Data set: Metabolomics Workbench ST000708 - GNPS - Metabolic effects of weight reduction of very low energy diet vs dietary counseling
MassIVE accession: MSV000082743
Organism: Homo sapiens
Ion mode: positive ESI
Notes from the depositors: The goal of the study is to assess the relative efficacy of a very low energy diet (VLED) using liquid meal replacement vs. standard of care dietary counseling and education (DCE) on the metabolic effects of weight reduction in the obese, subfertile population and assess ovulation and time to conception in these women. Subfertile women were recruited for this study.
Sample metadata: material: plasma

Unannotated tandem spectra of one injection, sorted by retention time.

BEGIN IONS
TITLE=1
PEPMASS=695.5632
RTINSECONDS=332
482.4721 1
482.4985 2
488.4772 1
506.4973 1
512.4996 12
512.5430 1
580.5237 5
580.5502 5
636.4890 28
693.3777 2
695.5658 100
END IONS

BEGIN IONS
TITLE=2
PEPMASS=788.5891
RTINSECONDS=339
184.0722 20
605.4673 2
729.4578 4
730.5373 100
788.5865 98
END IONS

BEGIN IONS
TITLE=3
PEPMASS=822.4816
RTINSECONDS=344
184.0743 1
628.5407 2
639.4771 1
639.5105 9
725.5287 1
763.5032 13
792.4782 2
822.4939 100
END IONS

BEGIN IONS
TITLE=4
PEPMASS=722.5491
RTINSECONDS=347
184.0732 4
185.0762 1
264.2689 1
280.2619 1
462.7971 1
502.4999 6
520.5100 7
521.5103 1
652.4291 1
682.4496 3
693.0114 5
693.5140 2
722.5474 100
END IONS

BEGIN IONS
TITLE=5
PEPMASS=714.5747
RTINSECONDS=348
124.9993 3
184.0741 92
237.2491 4
454.8120 3
502.4914 9
502.5143 7
520.4908 6
520.5094 8
542.4860 100
543.4869 5
573.4645 3
573.4901 50
666.4319 3
666.4755 75
666.5010 46
667.4875 24
685.0375 5
703.5492 39
703.5835 65
703.6163 22
704.5812 23
END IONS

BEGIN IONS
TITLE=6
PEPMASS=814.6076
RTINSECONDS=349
184.0726 13
631.4640 9
755.4661 5
756.5522 100
756.6289 4
814.6000 18
END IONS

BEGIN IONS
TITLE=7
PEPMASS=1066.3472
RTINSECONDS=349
184.0742 15
542.4774 1
542.4931 3
666.4886 7
667.4911 2
703.5796 46
703.6215 1
703.6591 2
704.5826 24
714.5604 1
715.0482 3
725.5579 37
726.5522 25
806.5889 2
849.5497 2
1062.9532 1
1066.3521 100
END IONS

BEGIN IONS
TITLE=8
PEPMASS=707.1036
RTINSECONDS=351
124.9988 6
184.0733 100
185.0772 39
186.0767 36
187.0782 6
688.5704 2
703.5518 3
703.5996 4
704.5760 6
END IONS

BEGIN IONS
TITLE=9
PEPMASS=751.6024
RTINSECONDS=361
568.5063 64
692.4992 100
749.1768 2
END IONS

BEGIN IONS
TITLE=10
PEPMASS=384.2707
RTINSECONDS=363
59.0501 2
77.0413 1
86.0974 1
93.0715 1
95.0839 1
118.9169 5
136.9354 2
155.0429 2
162.9475 21
162.9713 1
175.1364 1
184.0711 3
222.0089 3
222.0289 3
239.1322 1
255.1312 11
262.2523 8
262.2673 3
264.2628 9
320.2305 2
367.1942 2
367.2690 17
367.2915 2
375.2679 21
384.2703 100
END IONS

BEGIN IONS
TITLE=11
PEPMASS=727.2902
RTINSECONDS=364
184.0735 2
522.5164 4
544.5040 43
544.5503 2
668.5002 100
725.2267 2
725.5363 2
END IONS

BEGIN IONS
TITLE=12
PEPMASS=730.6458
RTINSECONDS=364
124.9999 4
184.0736 100
185.0765 23
712.5839 6
728.2587 4
END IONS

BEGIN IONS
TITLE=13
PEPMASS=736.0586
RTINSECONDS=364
184.0743 34
185.0819 1
186.0779 7
528.4999 4
611.2371 8
676.5299 6
706.5120 8
706.5330 6
733.5414 4
733.5797 4
736.0626 100
END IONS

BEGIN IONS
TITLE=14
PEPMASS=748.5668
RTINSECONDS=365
184.0748 15
185.0728 3
186.0735 1
187.0833 3
262.2525 2
385.2829 3
528.5291 2
546.5049 2
546.5330 6
607.4967 7
666.9274 1
708.4596 4
748.5630 100
END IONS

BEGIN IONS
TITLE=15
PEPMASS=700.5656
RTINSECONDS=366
252.2707 4
264.2682 49
282.2795 5
490.4985 3
502.4988 12
504.5091 3
520.5086 45
538.5210 7
682.5627 100
683.4807 3
700.5744 44
END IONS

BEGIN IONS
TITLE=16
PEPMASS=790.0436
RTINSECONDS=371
184.0735 19
185.0733 1
419.2652 1
478.2463 1
478.3268 10
479.3297 2
479.3445 2
502.3236 7
503.3311 2
503.3507 1
504.3455 1
526.3062 1
526.3331 5
527.3233 1
575.4996 2
600.4937 1
637.9338 1
640.2579 1
649.4681 1
649.5084 3
649.5246 3
661.4058 1
661.9182 2
732.5344 1
732.5651 1
758.5581 1
760.5048 1
761.4276 1
772.5369 3
773.5338 1
783.5876 1
790.0444 100
END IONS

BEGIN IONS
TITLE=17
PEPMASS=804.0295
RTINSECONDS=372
146.9815 4
184.0746 5
313.2721 2
599.5002 9
621.4836 99
745.4762 100
END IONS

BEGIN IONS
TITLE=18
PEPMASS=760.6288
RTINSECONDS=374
86.0977 2
124.9998 7
184.0729 100
185.0756 54
186.0771 28
758.1485 13
END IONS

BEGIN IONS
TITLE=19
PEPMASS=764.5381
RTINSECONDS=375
579.5341 71
623.5021 88
764.5298 100
END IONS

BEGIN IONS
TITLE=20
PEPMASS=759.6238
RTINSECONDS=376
86.0973 5
124.9994 12
166.0615 3
184.0722 100
184.8576 8
184.9624 5
185.0741 42
496.3376 3
497.3431 6
503.3278 3
576.5053 4
757.1509 23
END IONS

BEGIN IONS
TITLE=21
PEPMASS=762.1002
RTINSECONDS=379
125.0011 4
184.0729 100
185.0762 45
186.0780 39
187.0800 9
759.5710 4
END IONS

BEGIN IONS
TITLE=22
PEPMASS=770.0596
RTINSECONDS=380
146.9805 2
184.0725 46
185.0750 2
386.2478 2
502.3293 7
503.3278 3
575.5062 2
580.5438 7
597.4830 12
598.4849 4
598.5048 5
721.4730 16
722.4792 15
723.4821 2
757.1401 3
758.5681 100
759.5717 95
760.5937 2
770.0552 29
END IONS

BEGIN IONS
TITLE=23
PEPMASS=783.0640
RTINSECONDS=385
125.0001 3
184.0733 100
185.0767 10
758.5704 4
759.5726 4
780.5535 5
781.0811 4
781.5528 4
783.0695 4
END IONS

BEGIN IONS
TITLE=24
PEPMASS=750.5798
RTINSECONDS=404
203.1791 4
269.2272 4
292.2991 4
305.2888 2
361.2736 100
364.2614 19
387.2892 51
390.2769 70
464.3113 3
484.2807 7
510.2940 2
609.5232 50
732.5356 9
END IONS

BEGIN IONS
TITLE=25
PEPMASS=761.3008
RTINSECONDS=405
86.0977 2
124.9992 6
184.0726 100
185.0752 36
759.1581 13
END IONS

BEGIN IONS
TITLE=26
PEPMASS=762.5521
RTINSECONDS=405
124.9998 5
184.0729 100
185.0757 45
186.0769 21
760.1586 10
END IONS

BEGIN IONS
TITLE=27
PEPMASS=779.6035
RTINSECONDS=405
86.0992 5
184.0775 9
478.3269 66
479.3360 16
504.3420 100
518.2937 5
577.5179 46
578.5320 12
594.6485 6
596.5129 11
596.5475 41
607.5454 6
607.5906 6
638.4300 17
638.5502 8
651.4540 36
651.9488 37
720.5309 99
739.4727 13
744.6252 9
777.6003 7
END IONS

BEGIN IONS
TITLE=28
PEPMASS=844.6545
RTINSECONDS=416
184.0734 12
786.6011 100
844.6423 31
END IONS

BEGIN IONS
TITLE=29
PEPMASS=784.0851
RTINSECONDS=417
184.0736 100
185.0810 5
END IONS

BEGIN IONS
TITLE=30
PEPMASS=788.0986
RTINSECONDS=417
125.0001 4
184.0734 100
185.0764 25
186.0776 6
785.0925 2
786.0896 4
END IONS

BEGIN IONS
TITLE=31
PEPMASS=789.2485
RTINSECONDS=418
184.0736 100
185.0768 37
186.0784 24
END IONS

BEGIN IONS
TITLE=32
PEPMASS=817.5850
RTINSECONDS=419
184.0724 11
186.0772 1
502.3291 2
502.3499 1
503.3406 1
506.3641 6
507.3724 1
526.3335 3
527.3311 1
533.3166 1
561.3488 1
572.3136 2
603.5536 1
627.5165 1
633.5398 1
634.5377 3
675.4449 1
675.9420 1
702.4761 1
755.5629 1
758.5094 5
758.5464 2
759.5840 6
765.4689 1
765.5236 1
785.5932 2
785.6268 1
799.5828 2
800.5759 12
815.0134 1
817.5782 100
END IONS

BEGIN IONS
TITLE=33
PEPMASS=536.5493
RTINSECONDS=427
252.2689 6
253.2699 7
254.2752 4
264.2680 58
265.2719 100
266.2753 53
271.2845 2
282.2783 6
283.2823 12
284.2865 7
506.5225 7
518.5228 25
END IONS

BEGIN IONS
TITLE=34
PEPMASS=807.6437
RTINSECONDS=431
184.0720 2
624.5649 15
748.5573 24
805.0472 1
807.6345 100
END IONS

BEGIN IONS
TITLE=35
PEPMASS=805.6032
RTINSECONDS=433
184.0711 7
185.0782 2
386.2820 1
420.3210 1
491.3232 1
492.3405 1
502.3357 1
528.3381 1
581.5403 1
581.5578 3
600.4923 1
621.4841 2
622.4641 1
622.4878 1
622.5204 1
629.5445 2
629.5710 1
630.5524 1
652.5053 1
662.9774 1
664.5920 2
670.4338 1
739.5140 2
745.5062 1
746.4802 4
746.5181 2
746.5748 3
746.6165 2
747.6061 24
747.6547 4
775.5974 1
788.6311 1
798.6073 1
805.6086 100
END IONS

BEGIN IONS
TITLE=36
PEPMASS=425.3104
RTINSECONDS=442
60.0798 1
105.0807 1
118.9199 2
118.9266 1
136.9304 1
162.9467 15
222.0191 4
239.1029 1
251.1621 1
262.2436 8
263.2615 1
264.2668 7
343.1854 1
395.7572 3
402.2994 2
416.3117 12
416.3413 2
425.3120 100
END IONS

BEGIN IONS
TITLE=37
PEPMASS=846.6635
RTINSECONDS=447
184.0733 20
787.5497 4
788.6166 100
END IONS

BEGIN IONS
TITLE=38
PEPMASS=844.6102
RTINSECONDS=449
184.0747 3
628.6152 1
639.5877 1
661.5565 4
664.6300 4
682.6351 9
784.5766 1
785.5454 16
786.6074 17
826.6670 1
844.6208 100
END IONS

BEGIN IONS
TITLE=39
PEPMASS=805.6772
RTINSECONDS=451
124.9975 1
184.0721 14
387.2882 1
414.2669 1
415.2763 1
506.3509 1
616.6030 1
622.4884 2
622.6099 4
664.5674 1
746.4566 1
746.4850 1
746.6049 6
774.6489 1
787.6509 1
788.5900 1
788.6355 1
796.6226 1
799.6371 1
803.1353 1
805.6711 100
END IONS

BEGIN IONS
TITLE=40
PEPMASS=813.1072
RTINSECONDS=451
125.0014 3
184.0728 100
185.0736 10
631.5387 2
811.0787 2
811.6050 7
813.1164 39
END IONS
